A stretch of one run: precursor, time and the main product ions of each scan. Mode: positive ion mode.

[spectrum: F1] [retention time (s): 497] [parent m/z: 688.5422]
m/z	int %
335.217	52
379.242	74
407.271	100
477.315	94
521.337	59
531.369	42
549.376	73
550.367	40
575.469	39
686.461	70
END

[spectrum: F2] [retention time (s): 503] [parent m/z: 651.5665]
m/z	int %
237.219	6
263.236	9
333.292	12
351.303	26
352.291	18
359.307	11
369.309	21
370.313	6
371.322	11
377.315	55
378.308	40
379.313	11
387.319	5
395.326	54
396.321	15
397.334	8
413.333	11
414.337	6
633.555	9
634.554	7
649.546	22
651.564	100
END

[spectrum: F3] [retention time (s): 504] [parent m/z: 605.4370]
m/z	int %
211.132	1
237.151	3
389.268	4
390.268	1
391.280	8
392.280	3
407.276	11
408.280	3
409.285	2
417.298	4
435.307	15
436.307	3
437.330	1
603.412	9
605.435	100
END

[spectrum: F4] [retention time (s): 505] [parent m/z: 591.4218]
m/z	int %
237.147	1
375.248	1
377.267	11
378.269	2
403.280	9
404.285	4
407.277	13
408.277	3
409.281	1
435.311	1
588.415	1
589.391	1
591.422	100
END

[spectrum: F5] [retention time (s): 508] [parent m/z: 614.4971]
m/z	int %
351.292	31
375.257	25
403.282	100
404.281	24
433.290	41
461.330	30
END

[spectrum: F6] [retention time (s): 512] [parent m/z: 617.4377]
m/z	int %
153.129	1
237.149	2
403.283	21
404.285	6
405.291	1
407.279	1
431.308	1
433.292	14
434.293	4
617.438	100
END

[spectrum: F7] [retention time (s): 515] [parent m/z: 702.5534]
m/z	int %
321.205	63
349.229	32
379.244	49
407.276	88
491.330	100
517.343	46
545.380	24
549.376	46
698.994	45
699.556	78
700.567	64
END

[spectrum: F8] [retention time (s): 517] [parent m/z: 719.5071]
m/z	int %
211.128	15
363.250	45
379.237	8
381.261	55
382.269	9
407.274	14
409.293	13
505.343	14
533.378	48
534.373	8
549.369	15
551.388	59
552.388	15
577.410	10
716.819	14
717.146	25
717.478	21
717.816	10
719.498	100
END

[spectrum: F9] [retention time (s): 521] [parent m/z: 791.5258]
m/z	int %
481.273	2
509.274	14
510.276	5
537.305	7
538.308	4
615.493	4
616.500	3
789.870	2
791.527	100
END

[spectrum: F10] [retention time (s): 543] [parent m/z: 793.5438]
m/z	int %
467.291	3
483.287	2
509.290	2
511.286	19
512.291	6
537.303	9
538.299	3
617.510	5
618.522	2
791.528	14
793.543	100
END

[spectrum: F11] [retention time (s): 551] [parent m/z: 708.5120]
m/z	int %
327.078	4
383.141	19
384.147	5
439.204	61
440.207	13
495.268	100
496.269	27
497.276	5
551.329	62
552.335	19
553.343	5
607.390	54
608.394	31
609.400	6
663.455	65
664.461	30
665.461	8
705.472	5
END

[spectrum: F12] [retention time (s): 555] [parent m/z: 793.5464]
m/z	int %
509.322	5
511.289	18
512.289	8
537.306	9
617.526	5
789.878	5
791.547	10
793.547	100
END

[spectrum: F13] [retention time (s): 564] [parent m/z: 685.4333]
m/z	int %
682.136	5
682.491	4
682.796	7
685.433	100
END

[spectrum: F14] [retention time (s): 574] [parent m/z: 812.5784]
m/z	int %
150.128	100
151.132	10
153.125	4
808.566	5
809.217	6
809.548	10
END

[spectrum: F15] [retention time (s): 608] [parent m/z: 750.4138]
m/z	int %
487.186	4
653.312	5
693.354	8
694.346	7
695.352	5
709.380	100
710.380	56
711.379	57
712.376	14
747.247	7
747.501	6
747.742	4
END

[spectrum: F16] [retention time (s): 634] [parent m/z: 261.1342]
m/z	int %
146.061	14
147.066	15
159.074	7
175.064	56
176.068	13
188.072	14
261.137	100
END

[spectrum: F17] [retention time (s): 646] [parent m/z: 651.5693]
m/z	int %
263.240	9
333.291	8
349.289	12
350.276	8
351.303	27
352.295	14
359.309	13
367.293	8
369.313	28
370.313	8
371.329	8
377.317	52
378.307	45
395.329	56
396.330	22
397.339	8
413.341	12
414.344	8
509.457	9
633.553	10
649.552	40
651.569	100
END

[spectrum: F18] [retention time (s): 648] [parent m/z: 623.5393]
m/z	int %
245.939	3
267.940	2
269.938	2
289.946	3
331.956	5
351.303	4
351.963	4
369.312	5
393.973	6
413.981	4
415.978	2
455.990	4
475.998	4
477.991	4
540.007	12
558.022	6
622.031	100
623.540	10
END

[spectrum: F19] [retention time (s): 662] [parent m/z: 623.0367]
m/z	int %
247.935	8
274.934	9
287.950	13
289.944	13
290.928	15
291.941	9
309.956	8
311.951	10
329.961	7
331.959	18
351.964	13
371.967	8
373.965	9
393.972	33
413.979	18
415.974	14
455.990	20
475.995	31
477.988	34
540.009	91
558.018	33
623.034	100
END

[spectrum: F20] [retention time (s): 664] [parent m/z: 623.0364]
m/z	int %
247.935	9
269.938	12
274.936	9
289.946	15
290.932	10
291.941	6
311.948	7
329.962	9
331.957	14
351.963	11
353.957	6
393.974	26
413.978	14
415.975	13
455.989	22
457.990	8
475.995	25
477.990	33
540.008	83
541.008	8
558.017	26
623.032	100
END

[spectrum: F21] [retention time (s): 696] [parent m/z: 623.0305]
m/z	int %
247.934	14
269.939	15
274.932	13
287.948	13
289.946	19
290.928	12
309.952	12
311.950	13
329.960	11
331.954	27
351.962	18
373.964	10
393.970	39
413.978	24
415.974	15
455.988	26
475.994	36
477.986	32
540.005	90
541.006	10
558.017	29
623.031	100
END

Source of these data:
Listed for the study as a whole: Streptomyces cattleya RLe1, Streptomyces mobaraensis RLe3, Streptomyces albospinus RLe7, Streptomyces sp. RLe9
Instrument: micrOTOF-Q II
Preparation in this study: Cultures extracted with MeOH/ACN; LC-MS/MS on micrOTOF-Q II.
Extract: MeOH/ACN
Material: culture extract
Treatment: co-culture with Pseudomonas aeruginosa PAO1
Dataset: Endophytic actinobacteria L ericoides interacting with Pathogens Bs3610 and PAO1
Tags: Lychnophora ericoides, Actinobacteria, Endophytes, Streptomyces, Kitasatospora, Bacillus subtilis 3610
MassIVE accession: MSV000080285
